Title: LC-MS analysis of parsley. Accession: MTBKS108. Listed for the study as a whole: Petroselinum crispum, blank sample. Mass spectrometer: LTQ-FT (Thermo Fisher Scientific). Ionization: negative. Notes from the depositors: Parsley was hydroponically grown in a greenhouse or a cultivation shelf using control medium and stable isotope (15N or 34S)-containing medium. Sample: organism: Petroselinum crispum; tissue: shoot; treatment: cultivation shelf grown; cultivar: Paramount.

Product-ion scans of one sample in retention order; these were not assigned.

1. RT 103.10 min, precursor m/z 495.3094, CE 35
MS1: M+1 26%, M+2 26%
431.095|999; 477.456|395; 476.395|241; 478.963|161; 181.932|80; 451.341|77; 459.372|56; 433.277|54; 382.451|52; 325.393|49.

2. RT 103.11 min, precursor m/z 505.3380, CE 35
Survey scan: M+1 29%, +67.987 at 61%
461.301|999; 458.956|594; 471.392|503; 487.406|476; 447.440|307; 484.871|233; 469.524|195; 462.505|176; 263.052|171; 223.886|163.

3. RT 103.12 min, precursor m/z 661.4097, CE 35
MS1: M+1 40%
597.340|999; 643.447|987; 615.468|743; 625.508|593; 539.572|564; 577.199|523; 433.355|519; 645.624|244; 505.683|240; 589.610|212.

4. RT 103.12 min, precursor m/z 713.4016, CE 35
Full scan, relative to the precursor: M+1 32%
681.497|999; 459.260|537; 609.587|449; 637.483|410; 653.506|336; 695.589|281; 680.586|264; 313.051|244; 669.621|235; 297.119|213.

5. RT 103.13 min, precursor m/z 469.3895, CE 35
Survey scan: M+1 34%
451.494|999; 389.462|280; 433.469|86; 452.555|61.

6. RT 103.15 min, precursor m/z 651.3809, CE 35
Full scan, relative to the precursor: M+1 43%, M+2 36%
597.528|999; 632.792|226; 607.517|117; 623.263|106; 633.784|100; 596.829|86; 565.359|85; 608.681|71; 614.565|52; 443.733|41.

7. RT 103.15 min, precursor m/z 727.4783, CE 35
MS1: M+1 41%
581.581|999; 582.585|434; 431.419|239; 709.519|140; 641.860|94; 313.361|71; 710.515|61; 413.476|53.

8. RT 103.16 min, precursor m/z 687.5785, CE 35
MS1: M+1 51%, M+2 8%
641.770|999; 669.452|66; 643.714|59; 627.227|59; 651.795|55.

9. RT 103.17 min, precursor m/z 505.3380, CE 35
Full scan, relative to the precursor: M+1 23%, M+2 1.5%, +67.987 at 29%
489.420|999; 461.479|669; 444.256|118; 462.488|103; 463.519|91; 468.506|84; 471.168|80; 487.399|75; 438.419|55; 256.245|44.

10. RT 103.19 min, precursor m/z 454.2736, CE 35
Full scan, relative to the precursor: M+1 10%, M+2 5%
408.382|999.

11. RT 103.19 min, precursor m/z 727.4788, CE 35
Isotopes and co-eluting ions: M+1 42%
581.550|999; 582.482|404; 709.587|239; 431.329|146; 285.343|124; 683.466|77; 413.363|67; 313.271|51; 432.516|43; 684.572|41.

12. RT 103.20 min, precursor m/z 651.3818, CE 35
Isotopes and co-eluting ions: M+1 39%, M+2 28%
597.297|999; 607.024|168; 633.808|154; 605.025|86; 387.334|63; 608.883|60; 579.499|53; 565.562|50; 339.399|49; 567.272|48.

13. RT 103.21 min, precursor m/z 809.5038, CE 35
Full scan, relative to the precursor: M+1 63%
763.400|999; 791.235|903; 765.618|441; 563.847|349; 683.620|285; 519.379|225; 720.899|207; 487.403|201; 608.087|194; 497.235|189.

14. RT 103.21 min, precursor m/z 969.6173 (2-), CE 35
951.798|999; 823.573|416; 923.519|287; 553.597|169; 805.773|161; 910.545|137; 453.554|117; 713.775|112; 938.405|110; 655.400|88.

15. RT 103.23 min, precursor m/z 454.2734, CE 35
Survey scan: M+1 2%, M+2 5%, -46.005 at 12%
408.372|999; 407.525|232.

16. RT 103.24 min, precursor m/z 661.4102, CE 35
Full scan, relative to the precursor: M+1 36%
616.316|999; 626.401|974; 598.360|840; 644.624|389; 434.304|233; 643.992|219; 646.262|176; 533.315|135; 627.331|131; 433.183|130.

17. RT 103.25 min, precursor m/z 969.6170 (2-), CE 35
951.856|999; 933.717|405; 823.508|357; 415.649|310; 895.421|245; 934.893|229; 824.799|204; 807.453|172; 941.646|158; 901.973|139.

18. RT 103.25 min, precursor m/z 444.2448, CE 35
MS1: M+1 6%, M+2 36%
399.324|999; 408.052|728; 425.488|551; 387.472|513; 389.317|264; 408.750|192; 384.410|154; 355.055|142; 435.056|124; 328.102|107.

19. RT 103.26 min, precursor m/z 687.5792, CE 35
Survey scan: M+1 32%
641.808|999.

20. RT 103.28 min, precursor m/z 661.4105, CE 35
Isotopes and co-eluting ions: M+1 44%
616.231|999; 626.315|834; 644.122|479; 477.319|332; 540.635|327; 598.644|278; 602.163|246; 627.225|212; 646.312|192; 645.283|183.

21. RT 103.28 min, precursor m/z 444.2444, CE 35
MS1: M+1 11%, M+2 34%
408.441|999; 387.381|621; 399.455|594; 371.335|454; 400.430|454; 429.459|316; 425.338|268; 430.290|252; 389.444|200; 416.403|154.

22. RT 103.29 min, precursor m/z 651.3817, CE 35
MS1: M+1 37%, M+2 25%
598.411|999; 637.608|519; 588.245|230; 633.791|176; 387.193|148; 510.490|141; 609.566|135; 636.377|124; 534.671|120; 591.724|119.

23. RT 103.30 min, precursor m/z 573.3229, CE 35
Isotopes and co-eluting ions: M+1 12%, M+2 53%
519.467|999; 529.268|60; 555.491|43.

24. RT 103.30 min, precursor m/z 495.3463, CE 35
431.200|999; 477.475|548; 181.979|375; 451.483|170; 476.435|125; 433.669|86; 393.465|43.

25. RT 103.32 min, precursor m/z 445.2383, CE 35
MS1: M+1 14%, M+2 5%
380.990|999; 407.405|173; 400.746|152; 427.408|134; 408.347|111; 353.221|105; 426.732|95; 357.431|75; 387.660|58; 359.040|57.

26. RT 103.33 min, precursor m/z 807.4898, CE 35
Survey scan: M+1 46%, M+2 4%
293.281|999; 760.536|999; 761.435|925; 249.276|606; 511.271|341; 275.252|316; 759.830|277; 529.176|263; 639.407|116; 788.833|99.

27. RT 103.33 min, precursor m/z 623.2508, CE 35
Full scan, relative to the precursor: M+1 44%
564.452|999; 579.347|945; 591.388|441; 535.430|422; 503.090|374; 605.545|246; 577.216|201; 578.712|200; 547.246|196; 555.564|185.

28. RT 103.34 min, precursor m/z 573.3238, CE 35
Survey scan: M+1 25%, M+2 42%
519.485|999.

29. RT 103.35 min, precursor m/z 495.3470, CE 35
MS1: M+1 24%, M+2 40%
431.125|999; 477.461|505; 182.079|292; 433.229|136; 184.981|124; 423.473|114; 476.313|113; 451.653|71; 478.508|55; 480.258|46.

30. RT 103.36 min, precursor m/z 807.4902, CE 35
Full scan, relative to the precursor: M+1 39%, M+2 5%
760.448|999; 761.291|932; 249.278|785; 511.227|305; 275.250|290; 529.168|196; 485.218|188; 789.673|171; 253.228|115; 778.192|108.

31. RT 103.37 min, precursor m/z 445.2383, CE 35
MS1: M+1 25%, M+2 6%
381.042|999; 401.343|439; 427.500|186; 408.208|186; 409.415|125; 400.423|100; 407.294|95; 339.235|66; 430.197|59; 389.248|53.

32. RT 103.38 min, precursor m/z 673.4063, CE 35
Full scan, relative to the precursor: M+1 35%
613.555|999; 655.590|599; 623.544|333; 307.159|280; 285.178|193; 597.589|183; 301.233|113; 257.080|109; 361.151|83; 247.033|78.

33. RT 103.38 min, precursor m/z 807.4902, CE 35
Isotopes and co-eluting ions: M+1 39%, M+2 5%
762.257|999; 761.393|901; 249.207|678; 275.291|676; 511.087|595; 294.300|559; 250.244|271; 253.207|246; 276.152|185; 486.109|147.

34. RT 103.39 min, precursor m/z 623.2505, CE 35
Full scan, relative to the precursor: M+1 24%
579.166|999; 564.520|977; 535.428|702; 547.391|598; 503.351|552; 591.282|447; 555.402|322; 605.019|303; 563.790|216; 605.630|185.

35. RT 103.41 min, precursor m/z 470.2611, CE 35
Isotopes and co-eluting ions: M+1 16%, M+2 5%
451.459|999; 426.315|559; 452.368|459; 425.349|87; 433.298|81; 453.218|69; 441.340|44; 391.352|41.

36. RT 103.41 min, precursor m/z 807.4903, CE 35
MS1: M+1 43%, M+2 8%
293.253|999; 761.302|809; 249.275|406; 275.280|329; 762.428|288; 294.230|191; 511.289|190; 529.179|166; 484.943|116; 513.114|85.

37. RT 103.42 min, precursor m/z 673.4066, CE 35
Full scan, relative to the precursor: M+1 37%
613.506|999; 655.520|540; 623.496|323; 307.209|191; 597.457|174; 257.085|162; 285.168|159; 361.254|137; 247.081|105; 343.180|92.

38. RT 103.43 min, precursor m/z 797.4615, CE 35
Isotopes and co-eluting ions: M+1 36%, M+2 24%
750.559|999; 751.553|869; 778.431|62; 354.263|55; 761.449|54; 725.731|53; 760.483|51; 680.672|51; 780.275|47; 753.610|45.

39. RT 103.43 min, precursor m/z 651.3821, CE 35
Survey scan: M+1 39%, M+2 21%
598.471|999; 637.513|339; 633.737|123; 481.650|95; 634.761|73; 399.330|64; 572.519|63; 605.904|56; 593.537|56; 506.376|46.

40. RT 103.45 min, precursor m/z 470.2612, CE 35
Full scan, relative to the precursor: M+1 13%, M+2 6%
407.425|999; 426.422|582; 408.479|475; 389.438|148; 433.333|95; 395.456|62; 453.261|53; 434.228|49; 441.239|48; 390.369|43.

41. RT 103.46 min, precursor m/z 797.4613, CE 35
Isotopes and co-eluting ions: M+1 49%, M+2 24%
750.606|999; 751.630|317; 753.537|130; 761.523|84; 752.659|74; 778.470|71; 705.406|66; 466.439|45; 515.651|41; 411.306|41.

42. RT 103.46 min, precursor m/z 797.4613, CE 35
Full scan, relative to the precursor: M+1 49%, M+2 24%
779.730|999; 753.758|575; 752.809|542; 751.377|513; 752.125|447; 780.518|442; 667.517|343; 475.945|276; 565.738|259; 689.843|232.

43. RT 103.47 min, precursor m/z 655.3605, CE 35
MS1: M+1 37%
611.443|999.

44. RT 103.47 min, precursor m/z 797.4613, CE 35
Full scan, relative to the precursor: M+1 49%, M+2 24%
752.966|999; 551.552|535; 781.564|380; 755.433|331; 423.497|322; 561.377|297; 736.407|287; 291.165|268; 390.882|234; 517.561|230.

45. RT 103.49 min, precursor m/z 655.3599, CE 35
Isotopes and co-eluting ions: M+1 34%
611.484|999.

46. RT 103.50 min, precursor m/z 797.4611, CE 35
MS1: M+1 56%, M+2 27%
751.679|999; 762.311|466; 740.502|436; 753.476|417; 779.401|370; 465.227|348; 752.449|338; 778.135|301; 763.360|274; 698.429|269.

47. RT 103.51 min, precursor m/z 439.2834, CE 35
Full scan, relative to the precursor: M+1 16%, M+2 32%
381.447|999; 393.464|258; 395.375|192; 420.827|175; 396.267|88; 394.425|70; 200.151|63; 425.281|56; 333.276|49; 374.696|45.

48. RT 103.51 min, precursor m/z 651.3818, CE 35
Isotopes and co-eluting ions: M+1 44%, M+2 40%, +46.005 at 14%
597.537|999; 609.392|926; 637.332|664; 599.387|653; 635.641|308; 509.302|228; 592.672|221; 607.463|217; 610.130|195; 638.242|195.

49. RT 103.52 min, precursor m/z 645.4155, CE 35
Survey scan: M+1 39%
581.023|999; 585.364|699; 598.389|577; 569.376|512; 613.489|267; 609.557|225; 610.504|210; 463.398|207; 601.608|170; 628.732|158.

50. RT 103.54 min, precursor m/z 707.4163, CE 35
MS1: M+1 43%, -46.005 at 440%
437.311|999; 689.442|904; 419.321|883; 653.568|653; 409.124|410; 662.629|406; 661.501|389; 583.686|378; 679.333|350; 663.377|332.

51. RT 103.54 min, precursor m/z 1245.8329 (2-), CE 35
1034.243|999.

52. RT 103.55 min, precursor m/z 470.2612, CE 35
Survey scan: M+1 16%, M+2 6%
427.228|999; 453.427|705; 408.414|645; 452.334|602; 269.257|236; 456.409|158; 443.399|157; 425.193|150; 410.297|108; 415.504|92.

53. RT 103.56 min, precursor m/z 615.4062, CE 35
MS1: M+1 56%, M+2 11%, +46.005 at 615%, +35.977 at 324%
597.477|999; 579.585|837; 557.420|388; 539.470|168; 435.346|91; 433.272|89; 561.484|88; 253.279|79; 285.258|75; 417.512|70.

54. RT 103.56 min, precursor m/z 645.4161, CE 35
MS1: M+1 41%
569.237|999; 581.010|876; 601.346|632; 613.375|351; 422.253|319; 557.289|264; 585.169|245; 586.570|193; 627.891|192; 599.302|134.

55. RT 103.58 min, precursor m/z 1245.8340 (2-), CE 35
997.607|999; 1228.687|693; 1141.868|397; 825.583|297; 1227.647|272; 955.783|263; 1199.281|191; 982.079|150.

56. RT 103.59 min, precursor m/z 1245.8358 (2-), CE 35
1196.606|999; 1210.617|667; 1080.956|652; 812.960|437; 712.386|119.

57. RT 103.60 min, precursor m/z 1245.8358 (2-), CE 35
968.994|999; 541.508|733; 1200.787|518; 880.988|419; 539.268|329; 1184.012|173; 958.849|145; 1036.017|136.

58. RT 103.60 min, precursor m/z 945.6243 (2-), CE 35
882.107|999; 928.508|974; 891.627|760; 812.123|656; 927.502|509; 930.214|465; 853.658|393; 886.117|338; 767.967|311; 899.544|294.

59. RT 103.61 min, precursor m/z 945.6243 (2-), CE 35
928.521|999; 882.105|938; 483.316|398; 929.162|341; 606.106|315; 901.604|288; 912.976|224; 910.378|203; 786.689|169; 892.315|136.

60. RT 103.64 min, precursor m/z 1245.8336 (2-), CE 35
599.612|999; 597.471|674; 684.498|309; 1213.262|302; 582.827|281; 818.007|269; 605.169|212; 1182.078|189; 1140.056|162; 975.558|158.

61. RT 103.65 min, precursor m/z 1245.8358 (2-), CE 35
995.395|999; 526.056|805; 961.149|674; 1120.097|541; 542.540|526; 1082.800|484; 1081.572|324; 541.724|316.

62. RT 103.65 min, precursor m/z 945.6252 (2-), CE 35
882.200|999; 927.426|794; 901.534|211; 881.193|207; 885.845|170; 433.342|141; 291.331|103; 852.464|92; 813.551|81; 925.948|67.

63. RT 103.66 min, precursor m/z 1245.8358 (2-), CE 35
1202.329|999; 1100.250|803; 583.851|439; 477.653|326; 842.489|321; 874.818|271; 439.776|264.

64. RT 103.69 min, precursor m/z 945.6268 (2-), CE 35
881.002|999; 927.858|120; 900.709|46.

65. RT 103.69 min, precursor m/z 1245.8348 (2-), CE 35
1170.381|999; 1139.514|705; 1226.857|573; 1090.606|344; 1228.848|211.

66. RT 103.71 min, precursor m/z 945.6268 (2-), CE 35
882.199|999; 928.616|217; 881.506|216; 902.464|193; 667.228|98; 886.726|69; 908.578|63; 773.700|57; 619.880|54; 605.190|53.

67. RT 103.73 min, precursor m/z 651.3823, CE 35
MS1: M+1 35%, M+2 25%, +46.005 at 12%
597.501|999; 633.661|137; 595.351|82; 606.918|70; 553.762|61; 615.462|57; 590.022|47; 592.813|45; 608.255|45; 387.355|41.

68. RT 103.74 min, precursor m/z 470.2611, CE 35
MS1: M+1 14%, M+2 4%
427.455|999; 452.460|268; 426.716|166; 341.360|164; 408.785|139; 453.348|136; 387.359|86; 365.323|77; 425.296|76; 409.502|69.

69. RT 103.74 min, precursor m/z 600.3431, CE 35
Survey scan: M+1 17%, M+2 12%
582.590|999; 581.440|210; 583.370|169; 271.279|152; 361.444|114; 455.228|112; 556.421|105; 585.398|85; 564.393|84; 554.149|83.

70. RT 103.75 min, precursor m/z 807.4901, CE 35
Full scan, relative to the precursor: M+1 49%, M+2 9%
763.369|999; 278.349|767; 277.278|677; 761.995|436; 733.497|275; 265.269|272; 755.491|229; 744.941|175; 725.090|157; 762.717|154.

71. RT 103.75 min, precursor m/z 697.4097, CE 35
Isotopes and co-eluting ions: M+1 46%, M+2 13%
297.132|999; 385.242|583; 665.405|246; 282.161|146; 269.134|81; 325.101|69; 353.196|65; 311.087|59; 653.568|48; 309.208|45.

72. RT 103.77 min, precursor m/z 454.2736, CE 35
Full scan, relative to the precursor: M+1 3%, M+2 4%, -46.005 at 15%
408.381|999; 436.128|49.

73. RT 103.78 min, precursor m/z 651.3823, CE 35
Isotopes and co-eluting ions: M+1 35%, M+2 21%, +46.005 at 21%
597.380|999; 615.243|242; 619.400|92; 550.003|77; 563.524|71; 595.466|70; 633.836|69; 591.544|66; 605.828|63; 579.573|62.

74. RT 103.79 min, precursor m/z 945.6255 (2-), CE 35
880.979|999; 901.001|68; 927.474|63; 897.660|46; 884.401|42.

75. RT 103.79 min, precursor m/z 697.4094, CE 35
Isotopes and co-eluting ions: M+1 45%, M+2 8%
297.094|999; 385.274|690; 665.502|576; 282.196|293; 269.115|144; 311.076|118; 637.345|116; 309.360|112; 621.649|80; 353.096|74.

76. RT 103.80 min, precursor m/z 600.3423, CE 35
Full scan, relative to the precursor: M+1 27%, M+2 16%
581.532|999; 361.273|367; 585.254|303; 582.482|259; 541.670|242; 564.394|237; 471.662|212; 494.379|157; 556.483|151; 545.757|109.

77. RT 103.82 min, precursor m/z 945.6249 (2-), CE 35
928.568|999; 325.143|483; 883.221|422; 729.623|382; 614.080|362; 679.211|317; 929.765|294; 878.611|276; 903.500|166; 616.949|133.

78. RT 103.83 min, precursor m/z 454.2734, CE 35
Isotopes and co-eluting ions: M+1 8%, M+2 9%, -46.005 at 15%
408.374|999; 436.111|58.

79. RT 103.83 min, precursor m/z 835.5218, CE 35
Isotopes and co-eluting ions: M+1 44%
789.597|999; 788.589|825; 817.270|314; 790.647|287; 581.359|164; 820.454|154; 792.618|143; 835.512|101; 519.077|99; 819.215|84.

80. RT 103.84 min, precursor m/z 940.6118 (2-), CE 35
383.208|999; 922.734|620; 808.247|573; 866.713|475; 674.843|467; 609.937|399; 894.442|389; 856.591|322; 699.588|318; 731.927|300.

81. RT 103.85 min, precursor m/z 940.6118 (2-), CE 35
924.460|999; 898.829|368; 651.470|197; 530.410|138; 807.865|95; 925.202|91; 686.737|81; 888.991|74; 857.316|71; 909.405|70.

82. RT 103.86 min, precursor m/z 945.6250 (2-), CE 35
928.745|999; 883.030|956; 679.595|615; 830.721|542; 850.771|538; 783.438|513; 806.557|493; 941.712|425; 878.509|415; 636.424|411.

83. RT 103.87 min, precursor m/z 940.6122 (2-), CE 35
923.786|999; 922.603|685; 856.938|566; 684.328|353; 898.514|288; 835.450|266; 925.238|266; 912.777|200; 614.546|198; 852.620|135.

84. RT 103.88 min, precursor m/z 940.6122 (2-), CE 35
924.720|999; 885.349|574; 897.214|269; 612.124|264; 923.390|193; 688.129|171; 925.376|164; 403.262|130; 543.720|120; 632.013|115.

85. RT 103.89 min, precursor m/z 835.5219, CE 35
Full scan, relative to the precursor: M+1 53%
788.544|999; 789.709|880; 581.393|579; 779.619|459; 831.474|388; 817.662|360; 283.979|330; 802.478|321; 819.640|320; 816.527|288.

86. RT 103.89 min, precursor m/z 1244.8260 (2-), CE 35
1226.527|999; 1170.025|716; 942.031|356; 1199.804|346; 1004.199|231.

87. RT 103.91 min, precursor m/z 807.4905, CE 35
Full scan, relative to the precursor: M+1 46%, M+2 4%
761.367|999; 760.492|876; 265.290|367; 513.163|205; 253.182|135; 483.166|110; 556.282|57; 501.217|51; 763.555|42.

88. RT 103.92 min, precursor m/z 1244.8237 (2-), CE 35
1136.825|999; 541.389|719; 599.429|325; 1006.808|263; 925.984|221; 579.372|189.

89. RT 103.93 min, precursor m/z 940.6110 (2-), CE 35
923.617|999; 922.820|801; 831.966|613; 552.219|398; 629.514|272; 569.859|270; 789.399|236; 743.518|179; 529.594|177; 310.746|138.

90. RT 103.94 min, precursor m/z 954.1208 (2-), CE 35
699.687|999; 937.970|894; 852.804|296; 886.941|291; 723.478|284; 609.660|260; 847.656|257; 908.561|253; 936.580|221; 456.362|187.

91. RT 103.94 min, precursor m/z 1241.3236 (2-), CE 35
1205.643|999; 658.438|614; 1223.119|182; 720.470|142.

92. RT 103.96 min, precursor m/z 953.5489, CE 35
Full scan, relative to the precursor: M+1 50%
511.611|999; 699.943|935; 907.241|913; 936.487|801; 737.615|410; 777.890|399; 732.920|365; 917.063|340; 822.484|288; 681.587|288.

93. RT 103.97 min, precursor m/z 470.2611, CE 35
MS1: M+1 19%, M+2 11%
426.315|999; 456.311|657; 451.358|598; 452.394|444; 407.959|361; 455.274|298; 369.417|207; 365.799|152; 427.296|106; 454.507|93.

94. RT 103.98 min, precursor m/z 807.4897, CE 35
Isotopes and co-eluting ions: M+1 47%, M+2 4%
761.332|999; 277.302|929; 760.282|500; 265.149|338; 513.102|316; 789.663|120; 247.183|88; 778.200|62; 253.170|54; 791.805|53.

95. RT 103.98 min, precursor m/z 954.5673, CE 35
921.735|999; 938.244|948; 641.802|905; 355.099|788; 685.016|716; 378.998|645; 850.112|635; 900.624|443; 821.908|419; 908.376|331.

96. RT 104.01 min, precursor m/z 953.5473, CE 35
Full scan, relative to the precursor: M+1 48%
906.829|999; 907.731|458; 507.303|351; 908.881|325; 719.595|250; 699.700|216; 934.060|210; 890.595|200; 893.015|175; 878.851|171.

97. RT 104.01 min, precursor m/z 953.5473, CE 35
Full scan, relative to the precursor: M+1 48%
937.630|999; 938.975|855; 415.277|694; 910.082|688; 701.001|552; 879.726|474; 912.715|419; 935.683|390; 455.386|370; 876.109|367.

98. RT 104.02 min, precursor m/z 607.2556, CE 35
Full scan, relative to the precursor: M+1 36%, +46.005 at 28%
575.162|999; 531.374|567; 487.419|403; 519.432|240; 563.429|217; 562.704|60; 589.305|45.

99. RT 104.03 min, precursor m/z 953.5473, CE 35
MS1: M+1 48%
939.071|999; 825.471|907; 709.163|622; 700.704|505; 937.293|488; 830.984|473; 702.341|412; 912.806|403; 729.096|311; 731.645|208.

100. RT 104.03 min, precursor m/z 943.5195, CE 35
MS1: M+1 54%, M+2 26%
397.243|999; 907.179|745; 657.347|584; 379.277|413; 629.181|389; 277.279|377; 647.186|353; 675.303|333; 415.314|204; 924.639|156.

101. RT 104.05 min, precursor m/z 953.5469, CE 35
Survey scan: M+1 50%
643.602|999; 699.456|774; 700.574|689; 938.083|651; 939.356|504; 626.857|501; 696.488|415; 641.556|341; 907.482|321; 277.150|303.

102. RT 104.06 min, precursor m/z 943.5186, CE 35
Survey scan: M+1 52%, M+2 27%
397.286|999; 907.326|757; 657.190|580; 379.273|550; 629.238|521; 675.247|476; 647.269|369; 277.330|349; 924.660|231; 415.130|176.

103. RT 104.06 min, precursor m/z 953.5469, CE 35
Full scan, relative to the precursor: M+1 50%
699.728|999; 938.994|861; 913.710|846; 937.351|699; 775.808|618; 723.580|578; 897.491|561; 893.959|493; 355.171|451; 846.543|421.

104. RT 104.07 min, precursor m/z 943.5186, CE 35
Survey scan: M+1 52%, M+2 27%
397.215|999; 907.313|982; 657.194|691; 629.286|553; 908.264|479; 647.201|440; 379.208|435; 675.278|398; 277.277|300; 415.124|239.

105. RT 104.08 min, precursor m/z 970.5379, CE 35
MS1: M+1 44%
952.757|999; 951.723|525; 923.684|328; 676.390|320; 660.983|318; 934.543|302; 949.664|277; 908.483|259; 716.628|185; 445.447|161.

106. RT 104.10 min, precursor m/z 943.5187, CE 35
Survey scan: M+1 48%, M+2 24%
907.312|999; 397.242|795; 657.139|477; 379.198|471; 629.118|411; 675.199|410; 908.248|335; 647.163|282; 277.238|271; 415.345|136.

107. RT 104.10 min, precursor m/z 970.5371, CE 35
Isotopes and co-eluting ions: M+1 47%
951.262|999; 924.140|748; 832.616|741; 846.365|630; 951.905|430; 925.012|429; 607.342|410; 882.541|409; 923.168|406; 765.883|377.

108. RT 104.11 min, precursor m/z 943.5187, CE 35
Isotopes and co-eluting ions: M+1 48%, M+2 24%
397.203|999; 908.266|839; 880.995|799; 379.210|613; 657.191|461; 675.167|424; 629.246|385; 658.227|316; 398.209|308; 907.332|280.

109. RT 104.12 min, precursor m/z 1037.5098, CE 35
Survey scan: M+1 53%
755.542|999; 1010.343|809; 381.436|615; 685.900|568; 978.068|466; 997.821|450; 965.484|408; 804.888|384; 948.810|347; 727.710|222.

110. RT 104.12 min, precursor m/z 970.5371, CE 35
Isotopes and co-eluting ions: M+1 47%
887.530|999; 865.507|762; 584.785|636; 954.043|542; 909.781|521; 639.838|520; 900.168|443; 406.105|337; 515.178|259; 518.250|256.

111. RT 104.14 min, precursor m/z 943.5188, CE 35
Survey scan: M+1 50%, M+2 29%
881.048|999; 397.230|895; 908.277|667; 379.234|614; 658.211|563; 277.271|517; 629.170|457; 907.227|411; 657.163|410; 648.184|394.

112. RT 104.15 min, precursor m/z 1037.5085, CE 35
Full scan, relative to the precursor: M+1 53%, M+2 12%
1019.045|999; 725.906|754; 1009.115|665; 1023.154|519; 605.828|514; 931.829|475; 767.674|425; 994.494|420.

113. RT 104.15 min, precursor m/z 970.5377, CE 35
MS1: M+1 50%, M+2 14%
953.999|999; 939.570|729; 952.354|718; 892.311|577; 928.605|476; 761.315|384; 926.230|356; 910.161|347; 398.115|342; 952.962|321.

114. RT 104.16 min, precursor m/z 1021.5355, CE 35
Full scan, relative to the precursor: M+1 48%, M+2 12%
1003.560|999; 863.300|834; 308.159|793; 888.233|612; 948.735|437; 891.750|306; 991.090|302; 962.689|287; 717.870|267; 939.898|244.

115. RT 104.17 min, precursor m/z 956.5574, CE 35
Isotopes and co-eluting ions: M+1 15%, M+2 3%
910.322|999; 626.451|886; 401.150|487; 806.326|481; 839.194|454; 818.676|439; 938.116|388; 814.267|288; 700.701|240; 660.440|234.

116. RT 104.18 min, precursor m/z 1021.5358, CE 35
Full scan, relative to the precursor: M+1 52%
694.420|999; 984.777|604; 1004.535|530; 1005.831|470; 367.356|419; 579.387|375; 739.824|262; 929.652|261; 933.692|232; 565.715|212.

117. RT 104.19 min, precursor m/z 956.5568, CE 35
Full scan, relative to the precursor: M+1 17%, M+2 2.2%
939.982|999; 826.206|412; 913.357|391; 924.786|301; 824.747|249; 626.461|249; 801.420|241; 383.222|213; 692.812|211; 920.305|207.

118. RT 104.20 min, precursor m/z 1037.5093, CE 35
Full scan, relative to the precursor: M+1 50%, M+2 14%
891.777|999; 974.816|971; 825.910|675; 939.830|627; 1018.067|621; 875.643|375.
